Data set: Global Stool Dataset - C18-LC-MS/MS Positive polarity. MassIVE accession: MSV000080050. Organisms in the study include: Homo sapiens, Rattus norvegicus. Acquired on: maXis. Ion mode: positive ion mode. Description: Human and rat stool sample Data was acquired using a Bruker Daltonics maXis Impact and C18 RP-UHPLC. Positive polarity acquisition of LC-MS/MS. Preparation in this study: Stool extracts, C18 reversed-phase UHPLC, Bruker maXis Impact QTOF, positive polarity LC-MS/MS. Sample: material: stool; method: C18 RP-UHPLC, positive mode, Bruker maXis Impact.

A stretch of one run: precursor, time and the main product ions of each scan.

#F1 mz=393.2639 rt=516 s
major (25-100%): 110.0721 / 161.1353 / 353.1778 / 391.3374 / 393.2623. minor (0-25%): 111.0774 / 112.0494 / 120.0786 / 129.0689 / 129.1051 / 139.0557 / 145.1022 / 147.1176 / 149.1328 / 151.0395 / 156.0764 / 159.1177 / 173.1308 / 210.8114 / 243.1699 / 245.1838 / 275.1277 / 291.0080 / 299.1548 / 307.1678 / 309.3234 / 329.1743 / 373.2467.

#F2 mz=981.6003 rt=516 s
major (25-100%): 548.3406 / 566.3488 / 567.3539 / 691.4360 / 692.4374. minor (0-25%): 343.1650 / 466.2318 / 467.2537 / 530.3234 / 549.3434 / 550.3482 / 564.3341 / 565.3385 / 567.4333 / 568.3604 / 591.3205 / 592.3253 / 593.3311 / 673.4245 / 673.5197 / 674.4240 / 689.4198 / 690.4227 / 693.4391 / 854.5020 / 855.4940 / 856.5148 / 857.5181.

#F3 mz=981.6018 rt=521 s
major (25-100%): 548.3390 / 566.3511 / 567.3560 / 591.3193 / 592.3218 / 691.4380 / 692.4366. minor (0-25%): 166.0889 / 195.1313 / 302.3087 / 343.1620 / 425.3372 / 483.3006 / 492.3106 / 546.3291 / 549.3461 / 564.3412 / 568.3555 / 593.3317 / 673.4203 / 674.4250 / 690.4088 / 693.4406 / 714.4178 / 838.5042 / 856.5110 / 857.5200 / 858.5120.

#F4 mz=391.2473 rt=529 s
major (25-100%): 391.2458. minor (0-25%): 107.0832 / 109.1057 / 111.1087 / 117.0743 / 120.0891 / 132.0783 / 137.0680 / 137.1029 / 139.0728 / 145.0777 / 145.0993 / 147.1128 / 159.0906 / 159.1218 / 161.0845 / 163.0745 / 165.0908 / 213.1640 / 220.0946 / 245.1593 / 245.2353 / 295.7675 / 305.1457 / 310.3203 / 331.1346 / 353.1708 / 375.2988.

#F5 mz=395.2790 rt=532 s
major (25-100%): 395.2773. minor (0-25%): 115.0912 / 121.1007 / 149.1085 / 164.0808 / 173.1290 / 177.0532 / 178.0809 / 186.1248 / 189.0994 / 192.1936 / 211.0451 / 213.0162 / 249.0885 / 253.1993 / 254.0350 / 260.1606 / 268.2278 / 274.1761 / 291.1266 / 302.1949 / 311.2455 / 322.1848 / 330.1901 / 348.1978 / 379.3077 / 393.2578 / 393.3108.

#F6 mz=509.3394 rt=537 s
major (25-100%): 384.2546. minor (0-25%): 151.0760 / 165.0910 / 166.0877 / 219.1753 / 245.0503 / 328.1926 / 329.1942 / 385.2595 / 386.2621.

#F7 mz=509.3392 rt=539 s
major (25-100%): 384.2557. minor (0-25%): 166.0880 / 167.0912 / 219.1756 / 328.1912 / 385.2581 / 386.2610.

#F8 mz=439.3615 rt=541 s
major (25-100%): 105.0711 / 116.0712 / 135.1194 / 147.1163 / 158.0900 / 165.0912 / 173.1351 / 175.1167 / 175.1458 / 185.1318 / 189.1656 / 219.1785 / 243.2094 / 409.3085 / 439.3650. minor (0-25%): 109.1039 / 121.1036 / 123.1165 / 142.1223 / 145.1032 / 149.1297 / 171.1184 / 191.1812 / 217.1937 / 265.1906 / 380.3219 / 381.3214 / 403.3268.

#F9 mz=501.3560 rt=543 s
major (25-100%): 498.3276 / 499.3426 / 499.3776 / 501.3580. minor (0-25%): 70.9853 / 110.0178 / 127.0445 / 136.0438 / 145.1014 / 156.0443 / 161.1337 / 165.1253 / 180.1026 / 185.8646 / 189.1635 / 199.1543 / 241.1285 / 313.1502 / 335.1899 / 337.2709 / 347.2639 / 392.1788 / 426.2533 / 438.2167 / 456.3087 / 458.3704 / 485.3290 / 490.3457.

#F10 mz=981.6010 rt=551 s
major (25-100%): 548.3389 / 566.3502 / 691.4348 / 692.4425. minor (0-25%): 180.1000 / 343.1673 / 344.1744 / 488.3256 / 502.3264 / 530.3300 / 549.2778 / 549.3420 / 550.3473 / 567.3538 / 568.3624 / 569.3646 / 591.3262 / 591.4017 / 592.3341 / 673.4227 / 674.4282 / 679.2989 / 693.4440 / 731.4301 / 838.5123 / 839.5166 / 856.5148 / 857.5236.

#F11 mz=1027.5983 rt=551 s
major (25-100%): 1027.5968. minor (0-25%): 120.0795 / 208.0614 / 255.2119 / 327.2298 / 357.2846 / 363.9089 / 459.3582 / 550.3167 / 591.3324 / 619.2976 / 620.9868 / 638.2949 / 639.3026 / 678.4545 / 682.8616 / 722.4231 / 739.4460 / 740.4529 / 935.5285 / 954.5616 / 955.5704 / 982.6602 / 983.6413 / 1009.5811 / 1010.5632 / 1011.5863 / 1012.5848.

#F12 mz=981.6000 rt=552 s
major (25-100%): 548.3373 / 566.3530 / 691.4359 / 692.4395. minor (0-25%): 343.1637 / 344.1764 / 429.7241 / 466.2385 / 499.3823 / 501.3610 / 549.3417 / 550.3469 / 567.3539 / 568.3591 / 570.3602 / 591.3188 / 592.3232 / 673.4238 / 674.4312 / 675.4390 / 691.5751 / 692.5647 / 693.4438 / 693.5350 / 694.4509 / 839.5042 / 856.5110 / 857.5146.

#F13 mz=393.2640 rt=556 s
major (25-100%): 123.1175 / 135.1156 / 317.1891 / 333.1525 / 334.1553 / 351.1652 / 391.2469 / 393.2617. minor (0-25%): 100.0766 / 109.0991 / 145.1030 / 147.1148 / 150.1321 / 161.1335 / 167.1479 / 201.0337 / 203.0219 / 203.0581 / 203.1137 / 212.1468 / 215.0495 / 251.0626 / 271.1187 / 279.0761 / 281.1027 / 290.2523 / 335.1884 / 349.1668.

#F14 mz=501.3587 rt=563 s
major (25-100%): 501.3584. minor (0-25%): 143.0857 / 145.1068 / 156.1390 / 165.0928 / 177.1565 / 183.1154 / 203.1478 / 243.2072 / 253.0351 / 264.2162 / 269.1306 / 305.2711 / 316.7722 / 343.1611 / 343.2281 / 347.2605 / 410.3424 / 431.2459 / 459.2178 / 481.3850 / 485.3278 / 498.3312 / 498.3499 / 498.4609 / 499.3065 / 499.3789 / 499.4421.

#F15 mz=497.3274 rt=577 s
major (25-100%): 497.3265. minor (0-25%): 96.0866 / 108.0398 / 113.0617 / 117.1432 / 121.1027 / 126.0629 / 163.1478 / 201.1637 / 207.1735 / 238.1192 / 241.1686 / 283.2179 / 301.1565 / 318.2207 / 320.9391 / 327.1902 / 331.2778 / 338.2081 / 351.1606 / 397.3012 / 455.3175 / 469.3619 / 475.2605 / 479.3406 / 480.3745 / 495.3194 / 495.3485.

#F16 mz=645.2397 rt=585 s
major (25-100%): 123.0581 / 163.1473 / 180.1012 / 192.0311 / 248.1075 / 279.1546 / 301.1495 / 303.1703 / 315.1642 / 317.2125 / 343.0734 / 345.0941 / 352.2817 / 357.0915 / 357.2806 / 359.0891 / 375.0999 / 431.7368 / 520.1542 / 521.1537 / 522.1681 / 522.2729 / 538.1667 / 539.3436 / 557.2847 / 627.3876 / 643.4700 / 645.2375.

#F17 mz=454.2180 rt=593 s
major (25-100%): 107.0862 / 123.0661 / 149.0963 / 161.1318 / 164.0680 / 173.1306 / 174.0918 / 189.1021 / 190.1120 / 193.1086 / 202.1120 / 219.1117 / 227.1187 / 233.1305 / 242.1201 / 243.1512 / 247.1330 / 255.2170 / 273.1261 / 287.1442 / 288.1449 / 289.1585 / 296.1335 / 299.1414 / 301.1523 / 304.1535 / 340.6761 / 433.2627.

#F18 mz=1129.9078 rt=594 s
major (25-100%): 359.2990 / 360.3004. minor (0-25%): 135.1171 / 149.1332 / 163.1488 / 169.1231 / 177.1645 / 191.1802 / 195.1387 / 205.1961 / 209.1546 / 223.1703 / 237.1862 / 245.2279 / 249.1859 / 263.2020 / 277.2173 / 323.2752 / 341.2863 / 342.2889 / 361.3028.

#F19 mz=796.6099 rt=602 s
major (25-100%): 364.2840. minor (0-25%): 365.2864 / 366.2677 / 385.3437 / 455.3139 / 456.3199 / 457.3253.

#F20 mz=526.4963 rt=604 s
major (25-100%): 184.0714 / 184.1708 / 341.3073 / 526.4963. minor (0-25%): 98.9851 / 127.1082 / 130.0690 / 140.0701 / 147.1182 / 155.0122 / 156.1385 / 173.0201 / 175.1093 / 185.1743 / 200.1712 / 255.2426 / 326.3113 / 342.3121 / 343.1534 / 383.3649 / 400.3955 / 410.3085 / 421.2693 / 431.2455 / 457.5066 / 479.3119 / 509.4697 / 510.3215.

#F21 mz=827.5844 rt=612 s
major (25-100%): 453.3008 / 454.3032 / 455.3140. minor (0-25%): 397.2732 / 398.2762 / 456.3196.

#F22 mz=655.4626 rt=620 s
major (25-100%): 337.1839 / 355.1951 / 356.1975. minor (0-25%): 185.0128 / 189.0094 / 199.0278 / 265.2565 / 271.0868 / 289.0919 / 299.1165 / 335.1696 / 336.1826 / 338.1872 / 339.1844 / 340.1844 / 346.2687 / 353.1920 / 353.2696 / 354.1957 / 357.1971 / 371.1856 / 373.2038 / 375.2059 / 637.4518 / 655.4604.

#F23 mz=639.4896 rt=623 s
major (25-100%): 321.2125 / 339.2233 / 357.2328 / 358.2367 / 375.2417. minor (0-25%): 131.0866 / 186.0733 / 259.2030 / 276.1012 / 297.9699 / 322.2109 / 327.9659 / 336.2614 / 337.1807 / 337.2637 / 339.2823 / 340.2278 / 340.6985 / 341.2282 / 343.2201 / 346.2726 / 355.2004 / 357.1624 / 358.2809 / 366.3029 / 376.2469 / 637.4124 / 639.4889.

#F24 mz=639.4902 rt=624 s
major (25-100%): 321.2146 / 339.2216 / 357.2327 / 375.2462 / 639.4923. minor (0-25%): 127.0758 / 139.1284 / 185.1662 / 200.0602 / 319.2238 / 323.2572 / 326.3041 / 327.2311 / 337.1964 / 338.2667 / 340.2267 / 342.2633 / 343.1943 / 343.2236 / 355.1902 / 358.2393 / 363.1942 / 363.2862 / 418.2763 / 429.1763 / 461.3073 / 636.3643 / 637.4722.

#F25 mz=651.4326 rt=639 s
major (25-100%): 353.1794 / 371.1900 / 372.1924. minor (0-25%): 138.0558 / 168.0667 / 186.0763 / 204.0861 / 215.0588 / 271.0865 / 284.0937 / 299.1169 / 304.2600 / 321.2423 / 322.2432 / 350.2687 / 351.1651 / 351.2721 / 352.1808 / 354.1818 / 355.1796 / 356.1838 / 369.1913 / 370.1938 / 373.1917 / 374.1883 / 389.2016 / 391.2032 / 651.4295.

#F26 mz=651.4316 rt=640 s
major (25-100%): 353.1781 / 371.1897. minor (0-25%): 215.0613 / 216.0623 / 229.0998 / 271.0895 / 284.0927 / 297.0994 / 299.1150 / 304.2645 / 321.2420 / 322.2434 / 349.1649 / 350.2704 / 351.1648 / 351.2764 / 352.1827 / 354.1826 / 355.1828 / 369.1890 / 370.1937 / 372.1921 / 373.1894 / 374.1903 / 375.1841 / 389.2014 / 391.2031 / 651.4306.

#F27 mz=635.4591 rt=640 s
major (25-100%): 321.2406 / 337.2042 / 355.2168 / 356.2189 / 373.2273 / 635.4615. minor (0-25%): 166.0523 / 173.0715 / 271.0839 / 322.2443 / 335.1267 / 335.1892 / 336.1319 / 336.1967 / 336.7400 / 337.1074 / 337.1700 / 339.2012 / 339.2140 / 355.2574 / 357.2289 / 358.2150 / 371.1900 / 374.2317 / 375.2367 / 540.0502 / 570.3532 / 571.3525.

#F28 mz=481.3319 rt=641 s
major (25-100%): 165.0917 / 481.3320. minor (0-25%): 100.0806 / 109.0997 / 110.1074 / 119.0844 / 123.1200 / 137.1333 / 149.0956 / 166.0970 / 167.0987 / 177.0944 / 179.1074 / 191.1068 / 197.9850 / 199.1502 / 203.1505 / 267.2750 / 269.2185 / 273.1563 / 317.2492 / 321.2452 / 341.2856 / 355.2166 / 356.2146 / 371.1908 / 397.3077 / 479.3628.

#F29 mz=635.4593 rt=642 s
major (25-100%): 321.2419 / 337.2083 / 355.2174 / 373.2309. minor (0-25%): 133.1015 / 165.0897 / 195.0731 / 196.1434 / 243.2629 / 288.2038 / 301.1729 / 321.2934 / 322.2438 / 335.1270 / 335.2522 / 337.1060 / 338.2069 / 339.2560 / 356.2201 / 371.1892 / 372.1975 / 374.2324 / 379.2140 / 460.3513 / 616.3635 / 633.4174 / 633.4552 / 635.4586.

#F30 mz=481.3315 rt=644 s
major (25-100%): 135.1172 / 165.0920 / 245.1934 / 481.3315. minor (0-25%): 95.0877 / 109.1044 / 137.0961 / 140.0725 / 149.1356 / 166.0943 / 173.1347 / 187.1499 / 199.1544 / 203.1449 / 205.1362 / 227.1834 / 269.2264 / 271.2044 / 285.2196 / 286.2246 / 317.2481 / 321.2723 / 322.2527 / 381.3334 / 387.2891 / 388.2930 / 439.3520 / 479.3439.

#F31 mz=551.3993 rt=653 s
major (25-100%): 112.0285 / 131.0020 / 184.1708 / 197.1227 / 206.1244 / 243.1428 / 319.1959 / 337.2053 / 374.2583. minor (0-25%): 112.9912 / 131.0683 / 133.0990 / 149.0135 / 161.1329 / 165.0875 / 176.0706 / 223.0480 / 263.2378 / 304.1362 / 316.6799 / 322.2113 / 337.2687 / 338.2045 / 355.2165 / 374.7611 / 375.2607 / 393.2397 / 549.3848.

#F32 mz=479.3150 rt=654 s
major (25-100%): 165.0919 / 395.2551 / 479.3159. minor (0-25%): 137.0950 / 145.0993 / 147.1202 / 149.0089 / 161.1026 / 164.1178 / 166.0956 / 173.1002 / 175.1083 / 183.1268 / 185.1335 / 221.1693 / 257.2288 / 301.2151 / 319.2552 / 319.3064 / 327.1921 / 332.2574 / 335.1696 / 337.2105 / 343.3117 / 357.2773 / 388.3264 / 396.2625 / 477.3321.

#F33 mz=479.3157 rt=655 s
major (25-100%): 479.3167. minor (0-25%): 127.0825 / 137.0680 / 149.1379 / 155.0892 / 159.0780 / 165.0912 / 166.0918 / 203.1779 / 229.1294 / 231.2072 / 245.1637 / 261.1778 / 263.2408 / 267.1707 / 315.2337 / 319.2595 / 319.3041 / 327.1919 / 328.2023 / 337.2032 / 354.2249 / 357.2823 / 378.2630 / 395.2563 / 396.2614 / 443.3241 / 477.3330.

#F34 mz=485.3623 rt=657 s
major (25-100%): 321.2718 / 483.3464 / 485.3623. minor (0-25%): 92.0612 / 134.0594 / 135.1202 / 147.0787 / 147.1183 / 154.9980 / 159.1457 / 162.1134 / 181.1130 / 191.1203 / 191.1781 / 211.1201 / 218.1232 / 234.0448 / 247.0316 / 283.2444 / 334.2730 / 337.2081 / 353.3090 / 359.1616 / 398.2758 / 399.3277 / 410.3539 / 448.1796 / 473.8441.

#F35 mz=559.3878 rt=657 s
major (25-100%): 245.2264 / 263.2359 / 335.1691 / 336.1736. minor (0-25%): 131.0851 / 133.0976 / 147.1161 / 161.1320 / 163.1488 / 227.0406 / 237.1156 / 241.0284 / 243.0171 / 259.0266 / 264.2383 / 299.0834 / 331.1369 / 333.1543 / 334.1667 / 337.2771 / 351.1606 / 353.1778 / 354.1824 / 409.2072 / 411.2059 / 413.2070 / 414.2057 / 557.3819.

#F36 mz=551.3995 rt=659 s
major (25-100%): 131.0031 / 197.1203 / 206.1244 / 263.2392 / 319.1962 / 337.2067 / 374.2591 / 374.7613. minor (0-25%): 95.0884 / 109.1000 / 149.0127 / 149.1316 / 153.1290 / 170.1546 / 175.1484 / 184.1714 / 193.0957 / 198.1222 / 207.1266 / 223.0493 / 243.1435 / 245.2256 / 320.1960 / 337.2737 / 338.2094 / 355.2179 / 375.2604 / 393.2250.

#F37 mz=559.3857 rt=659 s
major (25-100%): 263.2349 / 335.1675. minor (0-25%): 119.0858 / 123.1154 / 133.1030 / 161.1313 / 163.1494 / 185.0097 / 215.0242 / 223.1024 / 229.0033 / 243.0165 / 245.2275 / 246.2284 / 264.2411 / 271.0457 / 273.0376 / 299.0803 / 333.1575 / 334.1688 / 336.1693 / 337.1678 / 337.2739 / 353.1803 / 409.2011 / 410.2097 / 411.2083 / 412.2106.

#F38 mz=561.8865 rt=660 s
major (25-100%): 263.2382 / 335.1675. minor (0-25%): 95.0855 / 109.1033 / 133.1017 / 135.1153 / 161.1329 / 175.1483 / 189.1632 / 201.0061 / 208.0938 / 209.0819 / 215.0209 / 229.0452 / 243.0168 / 245.2282 / 257.0310 / 264.2362 / 333.1549 / 334.1629 / 336.1710 / 337.1730 / 337.2742 / 343.1593 / 353.1808 / 409.2063 / 411.1979 / 413.2047.

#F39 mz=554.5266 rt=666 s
major (25-100%): 156.1388 / 554.5264. minor (0-25%): 95.0894 / 121.1043 / 125.0945 / 135.1167 / 151.0791 / 157.1381 / 159.1030 / 161.0773 / 175.1433 / 183.0621 / 211.0824 / 217.1218 / 224.0517 / 227.2148 / 229.1202 / 238.0974 / 243.2036 / 267.1673 / 308.2645 / 321.1628 / 337.2045 / 382.3791 / 431.2285 / 456.4412 / 504.7453 / 534.1760.

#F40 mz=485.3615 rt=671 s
major (25-100%): 485.3612. minor (0-25%): 105.0707 / 113.0995 / 130.1096 / 135.1178 / 162.0498 / 177.1721 / 198.1050 / 202.9860 / 208.1098 / 221.1219 / 221.1588 / 236.0285 / 239.1322 / 251.1410 / 259.1610 / 267.2681 / 271.1523 / 303.1957 / 321.2781 / 324.2159 / 337.2578 / 339.1770 / 453.3448 / 479.3829 / 482.3709 / 483.3450 / 483.3827.

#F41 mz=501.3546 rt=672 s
major (25-100%): 501.3573. minor (0-25%): 75.9596 / 109.0337 / 130.0824 / 131.9937 / 133.1013 / 135.1155 / 145.0298 / 146.1172 / 153.0874 / 155.0103 / 163.0764 / 166.0957 / 197.0785 / 197.1884 / 199.1107 / 213.1407 / 217.1583 / 229.0391 / 259.1898 / 273.1808 / 323.2788 / 358.9580 / 405.2759 / 458.3399 / 464.2441 / 499.3358 / 499.3724.

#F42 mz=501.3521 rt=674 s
major (25-100%): 501.3586. minor (0-25%): 93.0728 / 97.1003 / 117.0355 / 125.0893 / 144.1049 / 145.0130 / 147.1162 / 151.0051 / 155.0031 / 162.1336 / 165.0905 / 191.1148 / 226.1214 / 233.1339 / 239.0922 / 247.1877 / 280.0319 / 287.2425 / 292.3146 / 333.1746 / 355.1795 / 431.1337 / 435.1548 / 436.8025 / 481.3764 / 483.3322 / 499.3595.

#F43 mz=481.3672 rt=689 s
major (25-100%): 481.3665. minor (0-25%): 117.0785 / 121.1087 / 151.0784 / 163.1450 / 165.0938 / 173.1315 / 178.1206 / 205.1668 / 207.9464 / 213.1407 / 214.1111 / 215.1332 / 220.0532 / 222.1546 / 229.1354 / 230.9624 / 237.2302 / 261.1071 / 264.1350 / 319.2600 / 321.2770 / 323.1716 / 355.0671 / 399.0456 / 449.3206 / 479.3087 / 479.3484.

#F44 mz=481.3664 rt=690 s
major (25-100%): 481.3680. minor (0-25%): 93.9243 / 134.1008 / 137.0610 / 144.1073 / 147.1137 / 149.1302 / 152.0377 / 159.0755 / 162.2019 / 185.1010 / 186.9472 / 189.0102 / 191.1863 / 205.1212 / 210.1824 / 269.2345 / 282.2986 / 294.9202 / 295.1943 / 314.2057 / 347.2488 / 348.8954 / 353.2043 / 397.3559 / 405.3280 / 473.3552 / 478.3242.

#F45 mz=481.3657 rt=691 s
major (25-100%): 481.3674. minor (0-25%): 98.9838 / 135.1155 / 137.1331 / 138.1148 / 139.1141 / 140.0746 / 149.0962 / 165.1671 / 175.1118 / 184.8117 / 184.9495 / 231.0318 / 248.9064 / 313.2143 / 313.2789 / 314.0816 / 314.2648 / 321.1986 / 337.1848 / 357.2889 / 376.9265 / 410.2128 / 435.2791 / 438.3014 / 443.2109 / 448.7940 / 479.3494.

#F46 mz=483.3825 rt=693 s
major (25-100%): 483.3823. minor (0-25%): 62.0182 / 100.0228 / 127.0396 / 141.0738 / 149.0452 / 153.0220 / 154.0614 / 161.1297 / 168.9832 / 187.1510 / 188.1448 / 192.0969 / 210.9726 / 237.2179 / 243.0517 / 243.1633 / 253.1230 / 257.1234 / 281.1105 / 308.2994 / 321.2719 / 329.2783 / 336.2254 / 357.2274 / 362.1661 / 379.9656 / 481.3644.

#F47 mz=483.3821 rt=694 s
major (25-100%): 483.3810. minor (0-25%): 113.0974 / 118.0958 / 122.0643 / 127.0600 / 131.0158 / 137.9793 / 143.0045 / 149.1301 / 157.1035 / 165.0878 / 181.0880 / 182.9867 / 189.0265 / 191.1559 / 213.1087 / 216.0349 / 223.1808 / 263.1246 / 313.0325 / 313.1310 / 321.2787 / 339.2220 / 341.2290 / 399.8041 / 479.8596 / 480.3453 / 481.3647.

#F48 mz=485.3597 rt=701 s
major (25-100%): 321.2767 / 485.3590. minor (0-25%): 121.0737 / 127.0533 / 137.1005 / 162.1208 / 186.0784 / 190.1678 / 209.0484 / 219.1733 / 238.1679 / 243.2284 / 243.8953 / 245.1884 / 247.1501 / 259.0937 / 279.1111 / 281.1871 / 306.2958 / 320.2587 / 322.2789 / 327.0817 / 327.2343 / 344.2622 / 369.1865 / 372.2943 / 400.2256 / 483.3848.

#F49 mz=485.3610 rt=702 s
major (25-100%): 321.2776 / 485.3600. minor (0-25%): 118.0807 / 125.1093 / 144.0428 / 147.0884 / 158.1167 / 170.1082 / 174.1319 / 177.9958 / 186.0654 / 189.9377 / 202.9094 / 210.9928 / 249.1572 / 261.1840 / 269.1495 / 309.1271 / 310.3106 / 321.3442 / 322.2793 / 333.2385 / 335.1646 / 336.0723 / 355.2804 / 371.1905 / 482.3693 / 483.3829.

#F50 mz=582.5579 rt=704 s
major (25-100%): 184.1697 / 582.5598. minor (0-25%): 107.0852 / 127.1250 / 145.0992 / 149.1350 / 161.1336 / 175.1533 / 185.1751 / 213.0479 / 225.1093 / 227.1748 / 255.2460 / 263.0861 / 279.2208 / 279.9520 / 284.1917 / 327.2976 / 339.2831 / 355.1940 / 361.2513 / 376.2645 / 382.3710 / 383.3777 / 456.4514 / 564.5525 / 579.3618 / 580.5436.

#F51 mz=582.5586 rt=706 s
major (25-100%): 184.1697 / 185.1741 / 582.5604. minor (0-25%): 99.0175 / 115.0122 / 127.1130 / 133.1036 / 140.0793 / 140.1405 / 157.1040 / 159.1181 / 167.1040 / 174.0533 / 182.1462 / 183.1832 / 185.2200 / 189.1250 / 207.1245 / 209.1332 / 226.8004 / 282.1270 / 335.1657 / 339.2916 / 406.1727 / 457.1619 / 486.2864 / 564.5406 / 566.5380.
